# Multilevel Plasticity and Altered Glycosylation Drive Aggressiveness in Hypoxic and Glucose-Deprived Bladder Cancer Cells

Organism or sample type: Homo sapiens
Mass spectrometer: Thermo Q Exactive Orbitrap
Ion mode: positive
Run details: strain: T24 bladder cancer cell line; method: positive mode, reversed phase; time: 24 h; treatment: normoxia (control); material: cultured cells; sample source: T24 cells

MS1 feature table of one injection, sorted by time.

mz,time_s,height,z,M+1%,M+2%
239.1641,322,1.3e5,-,-,-
225.0292,322,7.3e4,-,-,-
247.2055,322,5.8e4,-,-,-
81.0177,323,1.7e5,-,-,-
181.1222,323,1.4e5,-,-,-
163.9906,323,6.9e4,-,-,-
123.0918,323,5.9e4,-,-,-
136.0639,324,1.9e5,-,-,-
166.9908,324,9.0e4,-,-,-
219.1126,324,6.9e4,-,-,-
114.1241,324,4.9e4,-,-,-
281.5918,325,3.2e5,2,34,-
261.1454,325,2.6e5,-,-,-
288.6281,325,2.5e5,-,-,-
539.2055,325,2.0e5,-,-,-
136.0163,325,1.9e5,-,-,-
280.6421,325,1.5e5,-,-,-
348.5454,325,1.5e5,-,-,-
269.6051,325,1.5e5,-,-,-
184.0731,325,1.5e5,-,-,-
269.1337,325,1.2e5,-,-,-
294.1163,325,9.9e4,-,-,-
550.2328,325,7.6e4,-,-,-
183.1743,325,6.9e4,-,-,-
143.0107,325,5.6e4,-,-,-
248.6209,327,3.3e5,-,-,-
247.6016,327,3.2e5,-,-,-
466.7384,327,2.9e5,-,-,-
451.2616,327,2.5e5,2,56,-
478.2343,327,2.1e5,-,-,-
324.4759,327,2.1e5,-,-,-
446.2851,327,2.0e5,-,-,-
309.5927,327,1.9e5,-,-,-
136.0312,327,1.3e5,-,-,-
312.0291,327,1.2e5,-,-,-
452.2550,327,1.2e5,-,-,-
640.1256,327,1.1e5,-,-,-
440.5228,327,1.0e5,-,-,-
508.2519,327,1.0e5,-,-,-
484.2408,327,8.6e4,-,-,-
557.1919,327,8.5e4,-,-,-
272.6533,327,7.7e4,-,-,-
181.1587,327,6.9e4,-,-,-
103.0951,327,5.3e4,-,-,-
289.5778,328,3.3e5,2,27,-
302.1040,328,2.4e5,-,-,-
317.5789,328,1.8e5,-,-,-
624.1532,328,1.1e5,-,-,-
247.1033,328,8.8e4,-,-,-
229.0682,328,8.0e4,-,-,-
297.5639,328,7.3e4,-,-,-
101.0795,329,6.6e4,-,-,-
149.0598,329,5.8e4,-,-,-
272.2218,331,2.0e5,-,-,-
254.2113,331,1.8e5,-,-,-
135.9804,331,1.7e5,-,-,-
108.0009,331,9.2e4,-,-,-
177.0911,331,6.9e4,-,-,-
223.1691,332,8.5e4,-,-,-
102.0619,332,5.7e4,-,-,-
207.1744,333,1.7e5,-,-,-
154.9843,333,1.1e5,-,-,-
112.9562,333,6.8e4,-,-,-
183.0126,333,6.7e4,-,-,-
179.9856,333,6.3e4,-,-,-
528.4984,336,1.3e5,-,-,-
219.9724,336,1.2e5,-,-,-
215.9933,336,8.4e4,-,-,-
249.9387,336,7.3e4,-,-,-
158.9488,336,6.5e4,-,-,-
147.0344,336,6.3e4,-,-,-
298.9252,336,6.3e4,-,-,-
129.1105,337,1.1e5,-,-,-
117.0913,337,1.1e5,-,-,-
285.8939,337,7.0e4,-,-,-
182.9197,337,5.4e4,-,-,-
266.2324,338,2.6e5,-,-,-
115.1120,338,2.3e5,-,-,-
287.1617,338,9.7e4,-,-,-
131.9298,338,8.8e4,-,-,-
241.0681,338,7.3e4,-,-,-
276.8965,338,7.2e4,-,-,-
163.4910,338,6.9e4,-,-,-
146.0385,338,6.8e4,-,-,-
114.9613,338,6.1e4,-,-,-
143.0107,338,6.1e4,-,-,-
179.1431,338,5.8e4,-,-,-
146.9614,338,5.6e4,-,-,-
128.9713,338,5.5e4,-,-,-
136.0162,339,2.0e5,-,-,-
154.9838,339,1.3e5,-,-,-
92.5229,339,1.3e5,-,-,-
136.0173,339,1.3e5,-,-,-
417.8463,339,1.1e5,-,-,-
113.9599,339,1.1e5,-,-,-
255.2141,339,1.1e5,-,-,-
190.1225,339,8.5e4,-,-,-
299.9129,339,7.8e4,-,-,-
155.0018,339,7.3e4,-,-,-
206.1175,339,7.2e4,-,-,-
80.0253,339,7.0e4,-,-,-
379.0836,339,6.5e4,-,-,-
318.1181,339,5.7e4,-,-,-
123.0918,339,5.7e4,-,-,-
149.0171,339,5.3e4,-,-,-
113.9704,341,1.1e5,-,-,-
205.9717,341,8.2e4,-,-,-
125.9815,341,6.5e4,-,-,-
221.0169,341,4.9e4,-,-,-
243.9216,342,1.3e5,-,-,-
98.5156,342,8.4e4,-,-,-
149.1173,342,6.3e4,-,-,-
167.9820,343,7.4e4,-,-,-
129.0529,343,6.2e4,-,-,-
91.0281,345,3.2e5,-,-,-
90.0090,345,2.4e5,-,-,-
223.9884,345,1.2e5,-,-,-
233.9665,345,8.2e4,-,-,-
163.9907,345,7.8e4,-,-,-
171.0056,346,1.6e5,-,-,-
183.1380,346,7.0e4,-,-,-
110.0165,346,6.7e4,-,-,-
213.9829,346,6.5e4,-,-,-
114.0593,346,5.7e4,-,-,-
105.0339,346,5.7e4,-,-,-
103.0951,346,5.4e4,-,-,-
136.0050,347,1.4e5,-,-,-
154.9389,347,1.2e5,-,-,-
109.9896,347,8.7e4,-,-,-
401.8740,347,8.1e4,-,-,-
189.1103,347,7.0e4,-,-,-
170.1540,347,6.4e4,-,-,-
317.1148,348,3.1e5,-,-,-
90.0919,348,9.4e4,-,-,-
101.0795,348,6.4e4,-,-,-
137.0710,348,6.4e4,-,-,-
205.0172,348,6.3e4,-,-,-
99.0142,350,3.0e5,-,-,-
171.1380,350,2.6e5,-,-,-
115.9643,350,1.9e5,-,-,-
280.0976,350,1.2e5,-,-,-
240.0680,350,7.8e4,-,-,-
130.0434,350,7.4e4,-,-,-
195.0200,350,7.2e4,-,-,-
249.1447,350,6.9e4,-,-,-
149.9528,350,5.3e4,-,-,-
265.1223,351,2.1e5,-,-,-
132.5366,351,1.8e5,-,-,-
199.1693,351,1.7e5,-,-,-
77.9994,351,6.6e4,-,-,-
118.0473,351,6.5e4,-,-,-
180.0444,351,6.2e4,-,-,-
154.9776,351,6.0e4,-,-,-
124.0760,352,7.0e4,-,-,-
498.4600,352,6.6e4,-,-,-
114.0958,352,5.4e4,-,-,-
91.0548,352,5.1e4,-,-,-
148.1121,354,5.7e4,-,-,-
127.0214,354,5.7e4,-,-,-
284.9479,354,5.4e4,-,-,-
136.0640,355,2.0e5,-,-,-
329.9329,355,9.4e4,-,-,-
179.9856,355,6.9e4,-,-,-
186.1853,355,6.1e4,-,-,-
168.0102,355,6.0e4,-,-,-
103.9560,355,5.1e4,-,-,-
113.9965,356,1.2e5,-,-,-
154.4858,356,8.6e4,-,-,-
156.0106,356,7.4e4,-,-,-
98.0718,356,6.3e4,-,-,-
413.2659,356,4.7e4,-,-,-
137.9984,357,2.4e5,-,-,-
154.9849,357,1.0e5,-,-,-
113.9607,357,9.9e4,-,-,-
198.1851,357,6.4e4,-,-,-
138.0911,357,6.4e4,-,-,-
152.0387,359,9.6e4,-,-,-
126.0055,359,8.9e4,-,-,-
211.1692,359,8.3e4,-,-,-
282.2790,360,1.6e5,-,-,-
135.1017,360,6.0e4,-,-,-
115.9643,361,2.0e5,-,-,-
136.0172,361,1.9e5,-,-,-
163.5147,362,2.2e5,-,-,-
158.0363,362,1.5e5,-,-,-
166.0225,362,1.1e5,-,-,-
125.9487,362,8.2e4,-,-,-
537.1657,362,8.0e4,-,-,-
181.1587,362,7.8e4,-,-,-
111.0099,362,7.6e4,-,-,-
110.1049,362,7.3e4,-,-,-
112.0066,362,6.9e4,-,-,-
159.1168,362,6.6e4,-,-,-
447.3466,362,5.6e4,-,-,-
155.5286,364,3.2e5,-,-,-
90.0090,364,2.1e5,-,-,-
164.0631,364,1.8e5,-,-,-
179.5397,364,1.6e5,-,-,-
348.0753,364,1.5e5,-,-,-
144.0209,364,1.4e5,-,-,-
147.5398,364,1.3e5,-,-,-
192.5653,364,1.2e5,-,-,-
181.0571,364,1.2e5,-,-,-
190.9793,364,1.0e5,-,-,-
322.0241,364,1.0e5,-,-,-
452.9787,364,9.3e4,-,-,-
97.5343,364,6.6e4,-,-,-
246.0073,364,6.6e4,-,-,-
99.0142,365,2.8e5,-,-,-
83.0394,365,8.6e4,-,-,-
253.1798,366,6.7e4,-,-,-
123.0918,366,6.7e4,-,-,-
239.1489,366,5.7e4,-,-,-
276.8967,366,5.6e4,-,-,-
243.0838,368,1.3e5,-,-,-
258.8969,368,9.0e4,-,-,-
209.1536,369,1.9e5,-,-,-
159.0997,369,1.6e5,-,-,-
239.1642,369,7.8e4,-,-,-
103.0324,369,6.6e4,-,-,-
240.1805,369,6.2e4,-,-,-
178.9460,369,5.9e4,-,-,-
155.0415,370,1.3e5,-,-,-
415.2113,370,1.2e5,-,-,-
205.1588,370,7.3e4,-,-,-
126.0242,370,7.2e4,-,-,-
102.0618,370,7.0e4,-,-,-
321.8987,370,6.5e4,-,-,-
183.0511,370,5.7e4,-,-,-
136.0641,371,2.1e5,-,-,-
96.9724,371,1.8e5,-,-,-
302.3052,371,9.7e4,-,-,-
110.0512,371,7.7e4,-,-,-
302.9138,371,7.6e4,-,-,-
404.3369,373,8.6e4,-,-,-
149.1173,373,7.5e4,-,-,-
318.1181,373,7.0e4,-,-,-
83.0498,374,5.1e4,-,-,-
80.0253,375,6.7e4,-,-,-
185.1147,375,6.6e4,-,-,-
233.9665,375,6.1e4,-,-,-
299.9130,375,5.8e4,-,-,-
141.1273,375,5.2e4,-,-,-
99.0141,377,2.8e5,-,-,-
333.1096,377,2.5e5,-,-,-
295.1538,377,1.7e5,-,-,-
162.9736,377,9.5e4,-,-,-
301.1618,377,9.1e4,-,-,-
196.0039,377,8.5e4,-,-,-
304.2997,377,7.6e4,-,-,-
206.1175,377,7.1e4,-,-,-
183.1380,377,6.1e4,-,-,-
251.0000,378,2.9e5,-,-,-
350.9868,378,1.8e5,-,-,-
348.9898,378,1.7e5,-,-,-
157.0834,378,1.4e5,-,-,-
366.9608,378,1.1e5,-,-,-
98.9846,378,1.0e5,-,-,-
422.3260,378,8.7e4,-,-,-
180.0444,378,7.8e4,-,-,-
205.0172,378,6.5e4,-,-,-
137.0000,378,6.2e4,-,-,-
252.9971,379,1.7e5,-,-,-
280.9930,379,1.5e5,-,-,-
364.9640,379,1.0e5,-,-,-
174.9920,379,8.3e4,-,-,-
175.1118,379,4.9e4,-,-,-
115.9643,380,2.0e5,-,-,-
122.0603,380,1.9e5,-,-,-
468.3084,380,1.1e5,-,-,-
255.1952,380,8.7e4,-,-,-
247.2056,380,7.2e4,-,-,-
192.9764,380,7.0e4,-,-,-
114.0593,380,5.6e4,-,-,-
135.1017,380,4.7e4,-,-,-
148.9769,382,1.2e5,-,-,-
105.4925,382,8.3e4,-,-,-
91.0548,382,6.1e4,-,-,-
153.0328,383,2.6e5,-,-,-
311.9458,383,2.5e5,-,-,-
140.0213,383,8.3e4,-,-,-
127.0755,384,1.6e5,-,-,-
195.1743,384,7.0e4,-,-,-
149.0598,384,6.8e4,-,-,-
162.0994,384,6.1e4,-,-,-
213.1849,384,5.7e4,-,-,-
373.8792,384,5.5e4,-,-,-
121.9663,384,5.2e4,-,-,-
182.9187,384,5.2e4,-,-,-
174.0919,385,1.4e5,-,-,-
223.1691,385,9.4e4,-,-,-
326.9208,385,9.3e4,-,-,-
118.0473,385,8.1e4,-,-,-
90.0749,385,7.6e4,-,-,-
156.0105,385,6.7e4,-,-,-
177.0911,385,6.5e4,-,-,-
99.0142,387,2.3e5,-,-,-
120.5278,387,1.5e5,-,-,-
301.1044,387,1.4e5,-,-,-
97.5343,387,7.2e4,-,-,-
159.1168,387,7.1e4,-,-,-
279.1229,387,6.4e4,-,-,-
416.8493,387,6.1e4,-,-,-
102.0379,387,5.7e4,-,-,-
241.0681,388,6.7e4,-,-,-
215.1641,388,6.4e4,-,-,-
205.1587,388,5.6e4,-,-,-
149.9528,388,5.4e4,-,-,-
98.5158,389,9.2e4,-,-,-
143.0107,389,6.7e4,-,-,-
289.9266,389,6.5e4,-,-,-
295.9684,391,1.0e5,-,-,-
232.9674,391,9.9e4,-,-,-
195.1379,391,9.9e4,-,-,-
281.1650,391,7.6e4,-,-,-
228.1958,391,7.1e4,-,-,-
154.1226,391,5.6e4,-,-,-
140.4882,392,6.4e4,-,-,-
136.0643,393,2.1e5,-,-,-
136.0380,393,1.5e5,-,-,-
179.1430,393,7.2e4,-,-,-
181.1586,393,6.3e4,-,-,-
110.1048,393,5.8e4,-,-,-
282.1305,394,1.4e5,-,-,-
188.1433,394,6.6e4,-,-,-
127.9540,394,6.6e4,-,-,-
166.0645,394,6.4e4,-,-,-
175.1117,394,6.1e4,-,-,-
127.9824,394,5.9e4,-,-,-
112.0066,394,5.7e4,-,-,-
168.0103,394,5.4e4,-,-,-
90.0088,396,1.7e5,-,-,-
120.0891,396,1.4e5,-,-,-
138.0279,396,1.0e5,-,-,-
253.6312,396,9.1e4,-,-,-
114.0874,396,4.7e4,-,-,-
247.5959,397,3.3e5,2,22,-
514.3161,397,2.8e5,-,-,-
460.2690,397,2.4e5,-,-,-
384.0411,397,1.5e5,-,-,-
425.0674,397,1.2e5,-,-,-
306.2424,397,1.1e5,-,-,-
235.0688,397,9.5e4,-,-,-
407.7560,397,8.5e4,-,-,-
320.1642,397,7.1e4,-,-,-
315.1199,397,7.0e4,-,-,-
91.0251,397,5.5e4,-,-,-
514.4829,397,4.8e4,-,-,-
447.3464,397,4.8e4,-,-,-
263.1602,398,2.8e5,-,-,-
254.0836,398,2.0e5,-,-,-
286.3102,398,1.9e5,-,-,-
346.3313,398,1.4e5,-,-,-
293.1147,398,1.2e5,-,-,-
368.0695,398,1.1e5,-,-,-
72.0452,400,1.5e5,-,-,-
206.1902,400,1.1e5,-,-,-
263.2216,400,7.7e4,-,-,-
281.0945,400,7.1e4,-,-,-
211.1329,400,6.9e4,-,-,-
90.0090,401,1.4e5,-,-,-
168.1244,401,1.1e5,-,-,-
148.9764,401,7.5e4,-,-,-
213.1848,401,6.8e4,-,-,-
124.0759,401,6.8e4,-,-,-
216.1746,401,5.7e4,-,-,-
98.9952,401,5.6e4,-,-,-
149.0294,401,5.4e4,-,-,-
195.0199,402,7.4e4,-,-,-
183.0808,402,6.3e4,-,-,-
392.2874,402,5.6e4,-,-,-
266.6388,403,1.2e5,-,-,-
240.1804,403,7.3e4,-,-,-
193.1427,403,5.2e4,-,-,-
494.3238,405,2.1e5,-,-,-
128.5139,405,7.2e4,-,-,-
148.1120,405,5.7e4,-,-,-
144.1747,405,5.6e4,-,-,-
136.0162,406,1.9e5,-,-,-
198.1852,406,1.5e5,-,-,-
83.0394,406,7.7e4,-,-,-
253.1797,406,6.6e4,-,-,-
168.9804,407,9.4e4,-,-,-
129.1275,407,7.7e4,-,-,-
154.4858,407,7.5e4,-,-,-
90.5076,407,7.2e4,-,-,-
181.1586,407,6.2e4,-,-,-
215.1642,407,5.5e4,-,-,-
313.9610,407,5.1e4,-,-,-
89.5103,407,5.0e4,-,-,-
94.5460,409,2.3e5,-,-,-
135.9793,409,2.2e5,-,-,-
100.0148,409,1.6e5,-,-,-
356.3520,409,1.5e5,-,-,-
204.0002,409,1.0e5,-,-,-
130.0434,409,9.2e4,-,-,-
328.3207,409,7.1e4,-,-,-
260.9242,409,6.6e4,-,-,-
149.0598,409,6.2e4,-,-,-
114.0957,409,5.5e4,-,-,-
